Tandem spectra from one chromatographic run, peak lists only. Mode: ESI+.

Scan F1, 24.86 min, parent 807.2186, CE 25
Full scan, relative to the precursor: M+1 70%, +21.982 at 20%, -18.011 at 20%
789.2084 / 100; 213.0541 / 82; 794.5728 / 11; 411.4338 / 11; 209.8864 / 10; 277.0486 / 10; 235.2886 / 10; 188.8459 / 9; 463.0130 / 9; 449.8813 / 8

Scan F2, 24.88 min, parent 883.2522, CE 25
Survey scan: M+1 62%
883.2480 / 100; 121.0275 / 76; 213.0527 / 75; 697.1843 / 36; 613.7849 / 22; 350.1946 / 20; 141.0527 / 20; 865.5797 / 19; 440.5177 / 19; 461.4626 / 19

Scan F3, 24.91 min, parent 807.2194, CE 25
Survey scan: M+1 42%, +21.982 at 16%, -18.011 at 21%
213.0539 / 100; 789.2090 / 82; 363.6767 / 13; 558.7703 / 12; 592.2722 / 12; 173.8307 / 11; 178.1022 / 11; 481.4171 / 11; 583.8203 / 11; 161.0987 / 9

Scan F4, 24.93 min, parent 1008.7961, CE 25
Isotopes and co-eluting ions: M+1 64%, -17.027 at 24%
685.7842 / 100; 935.2136 / 98; 600.5779 / 98; 759.7911 / 97; 886.3821 / 96; 425.3445 / 88; 219.2503 / 88; 895.6365 / 86; 123.1485 / 85; 255.7918 / 83

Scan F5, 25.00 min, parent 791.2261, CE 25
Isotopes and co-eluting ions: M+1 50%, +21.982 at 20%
791.2224 / 100; 121.0279 / 92; 213.0537 / 59; 789.2077 / 35; 697.1915 / 20; 345.9980 / 11; 269.8550 / 10; 453.2355 / 9; 288.2896 / 9; 373.8430 / 9

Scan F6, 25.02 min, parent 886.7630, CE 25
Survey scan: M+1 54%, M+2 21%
884.2549 / 100; 213.0551 / 87; 121.0279 / 60; 885.2584 / 42; 486.8150 / 40; 296.9539 / 34; 246.9802 / 33; 761.0466 / 31; 157.2047 / 31; 760.9055 / 30

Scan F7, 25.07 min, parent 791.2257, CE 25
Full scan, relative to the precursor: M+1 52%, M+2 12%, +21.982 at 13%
121.0278 / 100; 791.2236 / 98; 213.0542 / 58; 789.2132 / 28; 697.1904 / 16; 174.8992 / 9; 734.3451 / 9; 713.7268 / 8; 295.0065 / 8; 588.8835 / 8

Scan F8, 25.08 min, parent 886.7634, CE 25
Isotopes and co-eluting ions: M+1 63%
121.0275 / 100; 884.2507 / 98; 213.0537 / 85; 124.8600 / 46; 185.2255 / 43; 150.1402 / 42; 282.9641 / 40; 454.1933 / 39; 101.1210 / 36

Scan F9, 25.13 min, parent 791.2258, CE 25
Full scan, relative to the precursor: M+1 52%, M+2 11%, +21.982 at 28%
791.2208 / 100; 121.0278 / 86; 213.0542 / 63; 789.2079 / 37; 719.6963 / 12; 785.5778 / 10; 708.4528 / 9; 176.0046 / 9; 411.7179 / 9; 307.2542 / 9

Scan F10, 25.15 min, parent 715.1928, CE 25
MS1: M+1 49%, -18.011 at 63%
697.1844 / 100; 121.0278 / 77; 115.1226 / 10; 183.8992 / 8

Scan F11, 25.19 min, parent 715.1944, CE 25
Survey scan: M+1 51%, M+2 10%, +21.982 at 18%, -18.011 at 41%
697.1839 / 100; 121.0279 / 69; 713.2120 / 19; 644.1119 / 12; 407.1411 / 11; 649.8903 / 11; 106.0209 / 10; 494.4989 / 10; 137.0611 / 9; 289.2323 / 9

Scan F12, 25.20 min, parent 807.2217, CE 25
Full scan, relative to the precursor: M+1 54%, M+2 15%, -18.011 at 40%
789.2079 / 100; 213.0536 / 90; 201.7833 / 11; 227.0073 / 10; 291.2246 / 10; 507.4603 / 9; 273.0456 / 9; 591.6074 / 9; 542.3102 / 9; 120.0338 / 9

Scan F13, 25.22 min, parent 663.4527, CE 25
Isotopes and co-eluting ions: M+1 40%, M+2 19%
663.4439 / 100; 607.3853 / 99; 495.2647 / 84; 551.3254 / 66; 590.3985 / 38; 256.3113 / 36; 244.0906 / 35; 422.9617 / 33; 156.9505 / 33; 128.8369 / 32

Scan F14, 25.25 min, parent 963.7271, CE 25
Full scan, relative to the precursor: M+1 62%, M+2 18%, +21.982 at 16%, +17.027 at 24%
291.2310 / 100; 655.4904 / 37; 963.7257 / 23; 347.2571 / 17; 235.1709 / 3; 329.2469 / 2

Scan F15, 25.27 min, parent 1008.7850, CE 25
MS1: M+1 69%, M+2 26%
291.2309 / 100; 1003.5937 / 36; 493.2032 / 33; 114.0765 / 32; 321.8349 / 31; 104.0004 / 30; 108.9793 / 29; 491.3005 / 28

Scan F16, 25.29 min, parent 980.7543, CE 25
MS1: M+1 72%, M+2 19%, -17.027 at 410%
156.6452 / 100; 221.4939 / 98; 348.6148 / 97; 236.4965 / 92; 295.4365 / 91; 796.8270 / 86; 109.7823 / 78

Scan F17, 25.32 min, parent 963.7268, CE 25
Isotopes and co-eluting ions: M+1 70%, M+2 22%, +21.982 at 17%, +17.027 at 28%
291.2311 / 100; 655.4901 / 33; 963.7255 / 18; 347.2570 / 17; 235.1684 / 3; 329.2458 / 3; 165.1265 / 2

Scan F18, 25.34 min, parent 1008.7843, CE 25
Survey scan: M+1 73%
291.2302 / 100; 655.4888 / 51; 100.9662 / 28; 673.0438 / 28; 238.2260 / 28; 287.7396 / 27; 388.3404 / 26; 551.7099 / 25; 508.4584 / 24; 622.1991 / 23

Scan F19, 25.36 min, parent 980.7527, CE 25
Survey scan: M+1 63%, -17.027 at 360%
291.2298 / 100; 305.2477 / 78; 451.4497 / 73; 802.7780 / 66; 777.8795 / 65; 488.2393 / 64; 235.1886 / 63; 177.8029 / 62; 733.3293 / 62; 113.1512 / 61

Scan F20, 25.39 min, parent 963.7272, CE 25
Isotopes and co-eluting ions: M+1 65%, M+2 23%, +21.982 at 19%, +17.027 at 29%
291.2310 / 100; 655.4904 / 34; 963.7255 / 17; 347.2567 / 16; 329.2453 / 3; 235.1676 / 2; 165.1268 / 2

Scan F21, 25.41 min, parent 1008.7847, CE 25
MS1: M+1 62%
291.2278 / 100; 541.4333 / 33; 579.4659 / 33; 782.0692 / 32; 363.2321 / 31; 799.4953 / 31; 196.9349 / 31; 811.2045 / 30; 658.2155 / 30; 115.1084 / 27

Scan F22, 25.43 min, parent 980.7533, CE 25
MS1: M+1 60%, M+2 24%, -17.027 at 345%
978.7458 / 100; 305.2490 / 70; 291.2302 / 56; 306.2500 / 45; 292.2339 / 43; 342.1095 / 36; 183.8839 / 32; 712.4089 / 32; 666.4354 / 31; 618.4166 / 29

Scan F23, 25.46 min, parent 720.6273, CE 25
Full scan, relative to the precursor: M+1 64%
357.0785 / 100; 279.1770 / 91; 300.1203 / 88; 412.9057 / 87; 126.0188 / 83; 345.9068 / 82; 103.0715 / 80

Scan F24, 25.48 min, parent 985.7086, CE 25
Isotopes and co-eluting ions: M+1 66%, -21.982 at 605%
985.7063 / 100; 677.4703 / 9; 902.7296 / 5; 766.6609 / 4; 385.1468 / 4; 729.7250 / 4; 675.7019 / 4; 364.3250 / 4; 188.9066 / 4; 555.3411 / 4

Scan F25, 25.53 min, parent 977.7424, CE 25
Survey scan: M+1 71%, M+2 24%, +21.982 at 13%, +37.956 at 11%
291.2307 / 100; 305.2461 / 92; 977.7396 / 87; 669.5056 / 34; 655.4901 / 14; 347.2571 / 13; 361.2729 / 9; 213.0547 / 4; 235.1692 / 3; 687.5156 / 3

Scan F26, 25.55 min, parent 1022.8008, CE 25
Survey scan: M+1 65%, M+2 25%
179.9261 / 100; 400.3697 / 96; 409.6661 / 92; 147.8347 / 92; 497.0657 / 90; 114.1080 / 87; 136.9968 / 85; 694.4757 / 85; 267.2525 / 82; 249.2047 / 81

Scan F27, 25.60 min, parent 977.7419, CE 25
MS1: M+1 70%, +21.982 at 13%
291.2307 / 100; 305.2461 / 93; 977.7396 / 92; 669.5054 / 32; 347.2567 / 16; 655.4892 / 13; 361.2719 / 8; 235.1679 / 3; 165.1260 / 2; 213.0533 / 2

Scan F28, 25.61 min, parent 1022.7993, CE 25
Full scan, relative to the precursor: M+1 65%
152.1150 / 100; 829.0955 / 94; 934.7639 / 94; 592.5160 / 93; 207.9240 / 87; 600.5831 / 76; 270.2692 / 75; 397.2235 / 74

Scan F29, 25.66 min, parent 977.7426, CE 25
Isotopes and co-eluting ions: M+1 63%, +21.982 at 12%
291.2309 / 100; 305.2462 / 82; 977.7395 / 76; 669.5054 / 31; 655.4909 / 13; 347.2572 / 12; 361.2724 / 8; 213.0551 / 4; 165.1259 / 4; 235.1654 / 3

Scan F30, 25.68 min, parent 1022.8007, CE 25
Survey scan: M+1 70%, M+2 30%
432.9193 / 100; 760.3887 / 91; 584.9071 / 86; 193.9504 / 77; 235.0183 / 74; 203.2200 / 73; 109.0395 / 73; 987.2521 / 73; 671.3180 / 73; 404.2688 / 71

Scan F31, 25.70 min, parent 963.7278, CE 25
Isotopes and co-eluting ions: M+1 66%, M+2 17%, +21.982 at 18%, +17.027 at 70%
291.2309 / 100; 655.4911 / 36; 963.7188 / 12; 347.2557 / 11; 651.5192 / 8; 411.7571 / 7; 961.9040 / 7; 111.9248 / 6; 312.0620 / 6; 282.1940 / 6

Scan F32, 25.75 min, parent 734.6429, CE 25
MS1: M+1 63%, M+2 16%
626.0832 / 100; 451.9525 / 96; 208.9191 / 94; 480.3955 / 94; 499.0673 / 88; 476.4080 / 86; 203.1289 / 84; 150.8808 / 84; 643.1456 / 80; 116.9947 / 71

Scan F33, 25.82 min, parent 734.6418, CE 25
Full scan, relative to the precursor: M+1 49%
734.6432 / 100; 585.1934 / 86; 686.4131 / 85; 683.9070 / 81; 431.8985 / 75; 302.8249 / 74; 128.0092 / 71

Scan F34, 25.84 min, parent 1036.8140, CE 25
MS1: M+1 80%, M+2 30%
719.4866 / 100; 286.8049 / 93; 408.2652 / 93; 959.1456 / 92; 805.9186 / 92; 460.4408 / 90; 135.9107 / 90; 215.9474 / 88; 775.6121 / 81; 251.2440 / 81

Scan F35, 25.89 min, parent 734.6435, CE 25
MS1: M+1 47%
541.6470 / 100; 350.0475 / 92; 618.7837 / 87; 576.2817 / 85; 149.0952 / 82; 167.1376 / 80; 266.8570 / 80; 312.6950 / 79; 536.5205 / 75; 730.3638 / 70

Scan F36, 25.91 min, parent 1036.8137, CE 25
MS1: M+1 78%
452.0586 / 100; 619.2722 / 98; 486.9882 / 96; 343.3295 / 94; 103.1152 / 93; 473.3013 / 92; 547.6955 / 91; 472.1136 / 89; 468.1229 / 87; 389.8412 / 86

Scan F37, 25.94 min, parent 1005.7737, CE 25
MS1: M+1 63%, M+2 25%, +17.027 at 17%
305.2464 / 100; 1005.7718 / 63; 683.5218 / 17; 986.2664 / 13; 121.0278 / 7; 985.2736 / 7; 409.1066 / 6; 361.2720 / 6; 987.2483 / 5; 469.1665 / 4

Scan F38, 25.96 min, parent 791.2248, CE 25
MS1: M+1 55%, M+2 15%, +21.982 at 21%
121.0277 / 100; 791.2233 / 94; 213.0534 / 65; 789.2150 / 30; 697.1759 / 21; 158.0475 / 9; 231.1859 / 8; 427.7897 / 8; 535.2945 / 8; 326.9704 / 8

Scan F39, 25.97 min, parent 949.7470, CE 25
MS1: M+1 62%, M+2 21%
305.2471 / 100; 949.7498 / 64; 291.2308 / 64; 641.5109 / 17; 627.5042 / 15; 846.4338 / 10; 359.7535 / 9; 173.0061 / 9; 120.1613 / 9; 428.3416 / 9

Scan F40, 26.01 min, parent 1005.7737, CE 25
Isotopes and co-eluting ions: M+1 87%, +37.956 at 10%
305.2463 / 100; 1005.7708 / 62; 683.5226 / 17; 986.2607 / 9; 361.2726 / 8; 409.1016 / 8; 987.2635 / 5; 985.2631 / 4; 121.0275 / 3; 929.0131 / 3

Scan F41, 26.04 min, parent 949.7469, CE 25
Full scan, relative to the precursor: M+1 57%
305.2469 / 100; 949.7432 / 65; 291.2305 / 59; 641.5138 / 22; 729.7994 / 14; 756.6179 / 12; 671.6600 / 11; 171.9216 / 11; 748.3604 / 11; 146.8185 / 11

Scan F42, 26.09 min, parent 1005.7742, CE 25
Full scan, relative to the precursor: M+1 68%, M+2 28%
305.2462 / 100; 1005.7700 / 58; 683.5190 / 20; 986.2593 / 15; 985.2535 / 12; 121.0276 / 11; 409.1053 / 11; 361.2729 / 9; 987.2564 / 7; 892.2082 / 5

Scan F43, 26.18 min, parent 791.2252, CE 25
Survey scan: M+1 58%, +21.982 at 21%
791.2231 / 100; 121.0278 / 80; 213.0536 / 58; 789.2089 / 38; 697.1838 / 14; 171.0484 / 8; 174.0696 / 7; 291.7058 / 7; 621.1400 / 7; 688.0500 / 7

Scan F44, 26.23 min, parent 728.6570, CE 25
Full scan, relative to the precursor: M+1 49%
413.3097 / 100; 728.6627 / 98; 683.6045 / 75; 427.7216 / 66; 143.0170 / 65; 336.3857 / 63; 509.1632 / 62; 118.8383 / 61; 150.9108 / 57; 376.1777 / 55

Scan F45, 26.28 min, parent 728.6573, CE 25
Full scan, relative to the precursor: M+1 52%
728.6554 / 100; 143.0161 / 53; 413.3094 / 52; 552.4920 / 31; 246.1139 / 29; 278.7042 / 28; 407.7180 / 28; 350.8290 / 25; 656.5019 / 25; 233.9134 / 22

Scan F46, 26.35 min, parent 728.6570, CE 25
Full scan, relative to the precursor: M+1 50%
728.6491 / 100; 413.3065 / 69; 374.2433 / 57; 241.9570 / 42; 145.9593 / 42; 170.8304 / 40; 240.7341 / 39; 136.8568 / 36; 579.9514 / 34

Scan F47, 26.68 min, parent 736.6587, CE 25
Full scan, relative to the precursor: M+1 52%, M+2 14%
736.6577 / 100; 149.0957 / 54; 718.7517 / 24; 263.9041 / 18; 491.2755 / 16; 642.6216 / 16; 146.9067 / 15; 181.0549 / 13

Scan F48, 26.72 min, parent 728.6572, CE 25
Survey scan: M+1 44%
450.2916 / 100; 258.7566 / 88; 655.1049 / 87; 452.2159 / 77; 231.0283 / 73; 623.2570 / 71; 273.9524 / 69; 176.9392 / 68; 605.1840 / 67; 539.6744 / 64

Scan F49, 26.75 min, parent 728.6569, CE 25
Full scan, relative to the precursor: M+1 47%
277.9263 / 100; 193.1012 / 99; 372.7498 / 92; 140.9683 / 87; 351.8618 / 85; 120.1181 / 85; 631.1322 / 78; 542.2980 / 77; 110.1497 / 76

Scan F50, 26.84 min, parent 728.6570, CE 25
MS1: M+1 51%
115.8820 / 100; 234.1095 / 96; 199.2094 / 91; 103.1059 / 91; 655.2858 / 89; 290.0884 / 87; 600.0093 / 87; 255.7206 / 85; 252.2403 / 84; 244.0830 / 82

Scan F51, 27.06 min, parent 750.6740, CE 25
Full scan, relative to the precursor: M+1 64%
436.3284 / 100; 537.9544 / 98; 269.2184 / 97; 680.3071 / 96; 340.8202 / 96; 396.1172 / 92; 628.8523 / 91; 570.6190 / 88

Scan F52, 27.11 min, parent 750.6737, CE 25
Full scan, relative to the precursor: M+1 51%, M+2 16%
750.6801 / 100; 694.5858 / 73; 158.1606 / 63; 525.3872 / 60; 665.0955 / 58; 383.1636 / 58; 438.9666 / 57; 112.0851 / 57; 395.3839 / 57; 221.1259 / 53

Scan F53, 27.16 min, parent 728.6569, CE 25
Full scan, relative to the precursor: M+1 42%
498.3188 / 100; 354.4301 / 92; 265.9496 / 87; 702.6855 / 85; 256.8886 / 79; 115.9049 / 75; 208.8975 / 73

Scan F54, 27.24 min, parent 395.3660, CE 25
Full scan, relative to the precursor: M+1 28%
395.3662 / 100; 161.1333 / 3; 201.1604 / 3; 311.2742 / 3; 215.1770 / 3; 149.1310 / 3; 297.2545 / 2; 255.2085 / 2; 147.1149 / 2; 135.1169 / 2

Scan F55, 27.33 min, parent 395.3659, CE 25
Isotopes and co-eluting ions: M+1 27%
395.3661 / 100; 147.1160 / 5; 255.2084 / 4; 161.1319 / 4; 272.1723 / 3; 221.0284 / 3; 135.1170 / 3; 376.2348 / 2; 381.1669 / 2; 221.0785 / 2

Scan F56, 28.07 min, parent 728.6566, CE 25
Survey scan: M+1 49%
672.7831 / 100; 375.7102 / 82; 123.0823 / 82; 380.0406 / 80; 338.2106 / 78; 507.8702 / 78; 438.4014 / 77; 225.8548 / 74; 109.9251 / 69

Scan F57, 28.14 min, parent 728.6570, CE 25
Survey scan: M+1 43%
679.3630 / 100; 716.8630 / 100; 446.0482 / 95; 313.3203 / 93; 478.9552 / 88; 415.8527 / 87; 549.4845 / 83; 237.8041 / 81; 313.0555 / 80; 404.3205 / 80

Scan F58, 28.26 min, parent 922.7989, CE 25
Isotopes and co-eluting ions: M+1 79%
345.2427 / 100; 109.1002 / 81; 305.2123 / 75; 153.0898 / 71; 151.0733 / 61; 149.1322 / 60; 403.7131 / 57; 219.1364 / 56; 808.2417 / 46; 400.8407 / 44

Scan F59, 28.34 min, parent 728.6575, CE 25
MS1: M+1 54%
197.8761 / 100; 106.9817 / 82; 559.4870 / 82; 323.0328 / 80; 386.2910 / 79; 135.9474 / 70

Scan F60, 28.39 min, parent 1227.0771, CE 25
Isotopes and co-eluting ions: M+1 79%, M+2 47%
1129.9135 / 100; 683.2755 / 53; 593.0461 / 46; 111.8738 / 45; 724.3778 / 44; 644.3463 / 44; 570.8409 / 43; 100.9471 / 42; 293.2858 / 42; 768.8364 / 40

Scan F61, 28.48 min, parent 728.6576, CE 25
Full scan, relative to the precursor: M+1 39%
406.3481 / 100; 445.3595 / 94; 552.4464 / 91; 269.0805 / 87; 681.3484 / 86; 413.4496 / 81; 663.7595 / 79; 235.7406 / 78; 562.4837 / 75; 239.8731 / 72

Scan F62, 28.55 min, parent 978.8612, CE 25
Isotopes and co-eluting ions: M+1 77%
213.0546 / 100; 109.1002 / 90; 149.1308 / 67; 123.1170 / 46; 135.1152 / 46; 119.8924 / 45; 559.1125 / 44; 501.8048 / 44; 546.1775 / 43; 412.9975 / 42

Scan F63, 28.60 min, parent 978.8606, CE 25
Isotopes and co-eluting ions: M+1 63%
213.0531 / 100; 976.2708 / 80; 191.1076 / 72; 475.2457 / 56; 137.1313 / 54; 205.1229 / 54; 109.1001 / 52; 121.1006 / 52; 828.4965 / 48; 909.6053 / 47

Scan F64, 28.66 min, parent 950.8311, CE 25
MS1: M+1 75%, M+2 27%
373.2755 / 100; 121.1001 / 93; 694.5854 / 87; 797.1476 / 85; 109.1013 / 85; 259.8121 / 85; 826.3839 / 82; 257.1401 / 80; 142.9524 / 75; 598.8544 / 74

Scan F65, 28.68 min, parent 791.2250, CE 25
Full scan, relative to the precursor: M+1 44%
791.2223 / 100; 121.0276 / 91; 213.0535 / 72; 789.2074 / 46; 697.1807 / 21; 197.0581 / 8; 214.0569 / 7; 394.9642 / 6; 391.2940 / 6; 749.0602 / 6

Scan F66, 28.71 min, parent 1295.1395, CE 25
1129.8905 / 100; 1106.6647 / 90; 374.2579 / 83; 519.9688 / 77; 1142.1344 / 77; 1244.2402 / 74; 424.7167 / 73; 401.7344 / 71; 446.8578 / 68; 164.1711 / 62

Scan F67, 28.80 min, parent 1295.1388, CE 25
1129.9139 / 100; 149.1312 / 79; 109.1002 / 59; 736.7850 / 57; 436.3947 / 55; 446.0951 / 55; 233.0273 / 54; 237.0625 / 54; 192.0565 / 53; 333.1350 / 52

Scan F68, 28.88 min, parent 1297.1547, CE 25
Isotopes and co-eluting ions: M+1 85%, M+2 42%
109.1005 / 100; 189.1619 / 67; 1129.9072 / 66; 149.1328 / 66; 859.6406 / 56; 161.1325 / 55; 290.0319 / 47; 878.1812 / 42; 587.7336 / 39; 211.0079 / 37

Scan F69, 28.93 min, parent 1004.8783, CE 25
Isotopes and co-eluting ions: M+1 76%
985.2585 / 100; 986.2677 / 71; 409.1052 / 59; 121.0278 / 44; 410.1061 / 12; 469.1600 / 11; 910.1174 / 7; 219.1381 / 6; 372.0892 / 6; 333.9245 / 6

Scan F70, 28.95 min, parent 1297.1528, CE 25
1129.8831 / 100; 239.0925 / 69; 149.1320 / 65; 109.1007 / 59; 1282.3588 / 48; 423.7413 / 47; 512.7790 / 46; 815.1646 / 45; 390.8744 / 44; 893.7971 / 42

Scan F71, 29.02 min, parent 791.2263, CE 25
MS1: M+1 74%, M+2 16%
791.2230 / 100; 121.0276 / 89; 213.0537 / 78; 789.2023 / 43; 697.1815 / 22; 409.1051 / 11; 197.0591 / 9; 412.0679 / 8; 420.4909 / 7; 327.1615 / 7

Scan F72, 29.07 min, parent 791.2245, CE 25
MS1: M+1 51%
791.2234 / 100; 121.0276 / 84; 213.0534 / 54; 789.2079 / 40; 697.1785 / 22; 409.1111 / 6; 197.0613 / 6; 725.9977 / 5; 715.9042 / 5; 184.1764 / 5

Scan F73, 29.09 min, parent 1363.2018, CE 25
1129.8906 / 100; 121.1010 / 72; 1106.6663 / 67; 107.9103 / 62; 1139.5302 / 61; 720.6762 / 59; 348.7701 / 58; 964.4029 / 57; 148.9298 / 57; 759.5492 / 57

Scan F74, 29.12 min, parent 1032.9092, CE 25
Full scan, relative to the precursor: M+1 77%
109.1005 / 100; 149.1321 / 74; 455.3560 / 69; 1032.8997 / 69; 681.6168 / 60; 319.7778 / 56; 423.3699 / 56; 243.1114 / 49; 186.1611 / 48

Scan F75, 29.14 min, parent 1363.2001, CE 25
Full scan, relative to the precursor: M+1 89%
1146.6128 / 100; 368.1791 / 92; 273.8791 / 89; 688.2689 / 88; 720.6790 / 87; 1168.5171 / 85; 278.1516 / 84; 305.8662 / 83; 532.5222 / 82; 1151.7325 / 82

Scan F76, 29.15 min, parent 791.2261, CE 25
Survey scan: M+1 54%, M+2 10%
791.2231 / 100; 121.0277 / 83; 213.0533 / 70; 789.2092 / 38; 697.1836 / 15; 773.3625 / 6; 148.0543 / 6; 645.4369 / 6; 470.0349 / 6; 295.1637 / 5

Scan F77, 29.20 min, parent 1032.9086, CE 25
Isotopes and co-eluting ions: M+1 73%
109.1008 / 100; 191.1061 / 86; 462.5149 / 76; 270.7443 / 76; 342.0019 / 73; 294.3356 / 69; 297.7923 / 66; 528.6685 / 65; 176.8740 / 62; 233.8346 / 59

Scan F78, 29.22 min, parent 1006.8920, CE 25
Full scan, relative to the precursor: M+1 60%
987.2656 / 100; 988.2801 / 39; 409.1005 / 19; 806.0502 / 18; 427.0155 / 18; 835.2228 / 18; 892.4195 / 18; 132.0125 / 17; 153.1445 / 17; 115.1331 / 17

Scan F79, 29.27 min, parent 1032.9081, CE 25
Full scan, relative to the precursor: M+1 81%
272.3203 / 100; 104.9493 / 99; 168.8421 / 99; 346.1387 / 91; 120.0442 / 89; 129.1544 / 89; 343.3582 / 88; 955.6653 / 87; 111.9884 / 83; 650.6890 / 82

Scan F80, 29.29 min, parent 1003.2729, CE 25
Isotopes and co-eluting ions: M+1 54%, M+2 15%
985.2601 / 100; 409.1063 / 40; 121.0278 / 27; 469.1611 / 13; 986.2547 / 7; 797.2465 / 6; 679.6691 / 6; 552.7964 / 6; 273.2908 / 6; 947.6187 / 5

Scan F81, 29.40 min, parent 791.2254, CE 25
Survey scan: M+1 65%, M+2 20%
791.2219 / 100; 121.0278 / 90; 213.0536 / 65; 789.2100 / 32; 697.1825 / 13; 197.0595 / 7; 409.1035 / 6; 214.0563 / 6; 191.8960 / 5; 609.3768 / 5

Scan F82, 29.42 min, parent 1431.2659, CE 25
1129.8748 / 100; 1106.6504 / 94; 980.4906 / 88; 570.9910 / 86; 1272.7299 / 81; 1042.8647 / 80; 671.7177 / 79; 1070.3101 / 76; 133.8438 / 76; 497.9001 / 76

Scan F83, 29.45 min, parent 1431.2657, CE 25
1129.8795 / 100; 1381.0275 / 55; 571.6917 / 54; 114.1564 / 53; 267.7356 / 53; 1293.8263 / 53; 999.1196 / 51; 1251.5851 / 50; 235.9959 / 49; 215.8850 / 48

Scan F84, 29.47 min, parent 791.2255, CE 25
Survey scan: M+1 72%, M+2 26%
791.2239 / 100; 121.0276 / 98; 213.0538 / 61; 789.2064 / 35; 697.1784 / 12; 773.2099 / 8; 712.4768 / 6; 147.0765 / 6; 235.2261 / 5; 582.1681 / 5

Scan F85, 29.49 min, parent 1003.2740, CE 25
985.2604 / 100; 409.1052 / 63; 986.2630 / 59; 121.0277 / 43; 410.1060 / 9; 469.1660 / 8; 219.7884 / 6; 632.9960 / 6; 769.3416 / 6; 350.4230 / 5

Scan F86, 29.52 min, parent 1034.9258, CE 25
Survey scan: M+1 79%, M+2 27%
600.1622 / 100; 549.3212 / 100; 712.4456 / 99; 409.3959 / 91; 600.2392 / 90; 291.2317 / 88; 251.1739 / 88; 997.1743 / 86; 320.7986 / 74

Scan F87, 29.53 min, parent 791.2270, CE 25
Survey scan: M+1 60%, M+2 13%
791.2222 / 100; 121.0277 / 72; 213.0540 / 58; 789.2115 / 30; 697.1841 / 17; 773.2241 / 8; 582.3388 / 7; 150.0970 / 6; 553.1328 / 6; 600.8495 / 6

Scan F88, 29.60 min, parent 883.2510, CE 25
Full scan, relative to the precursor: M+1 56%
883.2498 / 100; 121.0276 / 92; 213.0540 / 66; 697.1778 / 41; 525.8771 / 10; 458.7951 / 10; 193.8941 / 10; 576.5723 / 9; 441.7479 / 9; 250.0194 / 9

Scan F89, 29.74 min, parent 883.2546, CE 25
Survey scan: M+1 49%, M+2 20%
883.2486 / 100; 121.0279 / 87; 213.0536 / 69; 697.1895 / 32; 789.2196 / 12; 520.2222 / 10; 812.0388 / 9; 306.2869 / 9; 525.2980 / 9; 769.5495 / 9

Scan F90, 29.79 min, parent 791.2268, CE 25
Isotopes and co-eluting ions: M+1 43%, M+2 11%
121.0276 / 100; 791.2227 / 92; 213.0535 / 56; 789.2106 / 33; 697.1816 / 19; 409.1113 / 8; 724.9675 / 7; 128.1389 / 6; 161.0679 / 6; 125.0404 / 6

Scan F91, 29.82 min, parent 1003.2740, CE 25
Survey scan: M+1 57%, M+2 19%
985.2589 / 100; 409.1062 / 39; 121.0278 / 28; 469.1600 / 11; 111.0295 / 6; 952.5400 / 6; 318.7733 / 5; 520.2422 / 5; 251.2319 / 5; 576.3611 / 5

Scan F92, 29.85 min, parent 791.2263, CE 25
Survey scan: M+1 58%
121.0277 / 100; 791.2226 / 99; 213.0537 / 68; 789.2083 / 33; 697.1801 / 22; 196.0421 / 6; 234.1762 / 6; 411.2603 / 6; 424.8118 / 6; 532.5571 / 6

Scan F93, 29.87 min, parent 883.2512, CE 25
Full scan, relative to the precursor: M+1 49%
883.2487 / 100; 213.0539 / 65; 121.0276 / 53; 697.1821 / 21; 171.1513 / 8; 602.6852 / 8; 157.9922 / 8; 817.5978 / 8; 141.8612 / 7; 117.1067 / 7

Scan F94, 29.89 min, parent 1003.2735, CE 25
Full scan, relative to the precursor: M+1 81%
985.2601 / 100; 409.1067 / 40; 121.0277 / 35; 469.1623 / 15; 630.3602 / 6; 278.7449 / 6; 590.2357 / 6; 141.0395 / 6; 635.3392 / 6; 257.1027 / 6

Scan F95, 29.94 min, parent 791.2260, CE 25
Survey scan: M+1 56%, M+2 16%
121.0276 / 100; 791.2229 / 88; 213.0535 / 69; 789.2112 / 42; 697.1800 / 15; 410.7972 / 7; 497.6698 / 7; 409.0948 / 7; 444.7924 / 7; 146.0386 / 7

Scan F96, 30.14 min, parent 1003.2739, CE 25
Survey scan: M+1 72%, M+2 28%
985.2600 / 100; 409.1062 / 42; 121.0278 / 27; 469.1589 / 6; 872.3512 / 6; 658.7022 / 6; 758.0197 / 5; 323.7721 / 5; 154.8588 / 5; 631.5510 / 5

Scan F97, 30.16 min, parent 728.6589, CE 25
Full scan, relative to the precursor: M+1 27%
411.3851 / 100; 678.1733 / 86; 625.9885 / 84; 307.8005 / 76; 163.0014 / 73; 147.0286 / 72; 348.8010 / 71; 593.0046 / 69; 583.5442 / 61; 168.2146 / 59

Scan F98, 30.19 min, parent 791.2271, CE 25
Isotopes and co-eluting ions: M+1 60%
791.2237 / 100; 121.0276 / 83; 213.0536 / 55; 789.2088 / 32; 697.1793 / 12; 409.1060 / 9; 197.0590 / 8; 671.2026 / 7; 676.2083 / 7; 315.7286 / 7

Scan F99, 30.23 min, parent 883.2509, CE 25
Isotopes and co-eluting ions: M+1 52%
883.2471 / 100; 121.0278 / 78; 213.0535 / 71; 697.1817 / 38; 525.0726 / 10; 334.3375 / 10; 236.2738 / 10; 373.6548 / 9; 376.7898 / 9; 300.9830 / 8

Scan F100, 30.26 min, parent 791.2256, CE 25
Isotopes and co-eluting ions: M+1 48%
791.2235 / 100; 121.0277 / 87; 213.0540 / 50; 789.2086 / 31; 697.1807 / 13; 517.4359 / 7; 430.0565 / 7; 492.8572 / 7; 479.0424 / 7; 773.1741 / 6

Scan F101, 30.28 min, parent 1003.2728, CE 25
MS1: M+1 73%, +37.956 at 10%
985.2574 / 100; 409.1058 / 28; 121.0277 / 27; 469.1654 / 9; 859.5225 / 6; 986.2942 / 6; 953.3656 / 6; 513.0851 / 6; 363.8195 / 5; 491.2061 / 5

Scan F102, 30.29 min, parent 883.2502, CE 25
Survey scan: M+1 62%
883.2508 / 100; 213.0536 / 95; 121.0277 / 90; 697.1836 / 29; 789.2077 / 18; 388.9038 / 10; 820.0465 / 9; 276.2828 / 9; 221.1327 / 9; 256.8225 / 9

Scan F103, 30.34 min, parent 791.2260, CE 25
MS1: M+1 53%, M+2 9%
791.2224 / 100; 121.0277 / 100; 213.0536 / 64; 789.2097 / 42; 697.1752 / 15; 773.2101 / 8; 676.7451 / 7; 281.9585 / 7; 197.7660 / 6; 758.3428 / 6

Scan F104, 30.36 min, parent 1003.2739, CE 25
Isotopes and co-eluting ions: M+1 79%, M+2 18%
985.2588 / 100; 409.1049 / 50; 121.0279 / 22; 986.2656 / 11; 460.3905 / 7; 344.7032 / 7; 955.9817 / 7; 720.9874 / 7; 666.3616 / 7; 469.1633 / 7

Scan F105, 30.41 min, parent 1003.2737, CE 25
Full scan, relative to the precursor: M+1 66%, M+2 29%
985.2592 / 100; 409.1042 / 41; 121.0276 / 19; 793.0676 / 8; 363.8967 / 7; 447.7877 / 6; 107.9525 / 6; 860.6660 / 6; 140.0947 / 6; 106.1414 / 6

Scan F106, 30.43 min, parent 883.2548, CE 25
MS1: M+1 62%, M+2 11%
883.2480 / 100; 121.0276 / 87; 213.0536 / 83; 697.1760 / 28; 789.2094 / 17; 315.8575 / 15; 591.5025 / 12; 452.0090 / 12; 192.9560 / 11; 246.8015 / 11

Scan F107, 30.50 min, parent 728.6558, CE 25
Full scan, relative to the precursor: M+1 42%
412.9902 / 100; 526.7601 / 98; 141.0727 / 93; 238.9041 / 92; 100.9422 / 89; 254.9941 / 82; 128.0330 / 81

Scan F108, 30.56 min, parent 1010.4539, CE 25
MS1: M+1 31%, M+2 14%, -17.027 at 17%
358.1718 / 100; 149.0224 / 92; 101.0949 / 88; 254.9664 / 86; 185.8308 / 85; 377.8856 / 85; 521.4286 / 85; 309.0611 / 81; 372.2611 / 79; 958.7299 / 78

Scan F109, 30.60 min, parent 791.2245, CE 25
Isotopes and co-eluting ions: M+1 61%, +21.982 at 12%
791.2249 / 100; 121.0277 / 81; 213.0539 / 57; 789.2049 / 32; 697.1854 / 15; 106.0112 / 9; 346.7603 / 8; 283.1612 / 7; 158.8818 / 7; 206.0999 / 6

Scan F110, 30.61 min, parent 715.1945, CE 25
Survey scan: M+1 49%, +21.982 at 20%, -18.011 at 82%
121.0280 / 100; 697.1841 / 100; 261.1297 / 10; 135.8238 / 9; 546.1746 / 8; 307.9248 / 8; 473.4746 / 8; 133.8749 / 8; 414.9030 / 8; 485.0742 / 8

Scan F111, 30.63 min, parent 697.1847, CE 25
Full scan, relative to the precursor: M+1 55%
121.0280 / 100; 697.1835 / 51; 363.3050 / 12; 597.2599 / 11; 299.9379 / 10; 583.3530 / 10; 246.9434 / 10; 208.1201 / 10; 253.0491 / 9; 100.0708 / 9

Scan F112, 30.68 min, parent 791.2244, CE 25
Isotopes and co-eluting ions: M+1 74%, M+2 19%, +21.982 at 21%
791.2249 / 100; 121.0279 / 76; 213.0541 / 46; 789.2100 / 25; 420.9931 / 10; 351.9408 / 9; 401.2768 / 8; 281.0537 / 8; 213.9429 / 8; 258.1242 / 7

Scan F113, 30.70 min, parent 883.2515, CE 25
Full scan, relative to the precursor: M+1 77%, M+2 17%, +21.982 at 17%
883.2499 / 100; 121.0277 / 87; 213.0537 / 67; 697.1793 / 24; 832.8983 / 13; 169.0221 / 13; 632.5585 / 13; 210.0933 / 13; 875.6866 / 13; 273.7948 / 12

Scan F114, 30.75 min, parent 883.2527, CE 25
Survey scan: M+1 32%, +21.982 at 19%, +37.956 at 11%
883.2466 / 100; 121.0278 / 89; 213.0538 / 76; 789.2046 / 20; 190.1100 / 17; 403.8130 / 17; 139.0811 / 16; 642.0791 / 16; 313.0639 / 16

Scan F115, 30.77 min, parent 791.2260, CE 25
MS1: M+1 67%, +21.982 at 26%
791.2239 / 100; 121.0278 / 78; 213.0536 / 44; 789.2137 / 28; 697.1810 / 11; 585.4150 / 10; 346.8163 / 9; 196.0362 / 9; 139.8917 / 8; 591.6116 / 8

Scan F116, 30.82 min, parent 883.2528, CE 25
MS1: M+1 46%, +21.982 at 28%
883.2573 / 100; 121.0278 / 99; 213.0538 / 76; 286.6837 / 29; 745.7861 / 27; 206.1708 / 27; 465.8108 / 25; 776.4108 / 25; 334.0651 / 25; 625.2947 / 25

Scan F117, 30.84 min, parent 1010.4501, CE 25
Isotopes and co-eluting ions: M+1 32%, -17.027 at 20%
657.8319 / 100; 595.5233 / 91; 796.5609 / 89; 679.9760 / 82; 997.0334 / 81; 595.6736 / 81; 898.8804 / 80; 758.4205 / 80; 596.2490 / 78; 444.0708 / 76

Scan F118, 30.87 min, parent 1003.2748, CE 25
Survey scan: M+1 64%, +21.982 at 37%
985.2637 / 100; 409.1041 / 60; 482.0622 / 24; 921.7789 / 22; 980.6976 / 22; 121.0279 / 19; 278.1259 / 18; 271.9636 / 18; 549.3488 / 18; 516.9206 / 17

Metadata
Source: Hevea guianensis
Acquired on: Thermo LTQ XL
Method: positive mode, reversed phase C18
Material: latex
Run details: chromatography: Reversed phase; CERI L-column3 C18 Metal-Free column (100 x 2mm, 2µm)
Dataset: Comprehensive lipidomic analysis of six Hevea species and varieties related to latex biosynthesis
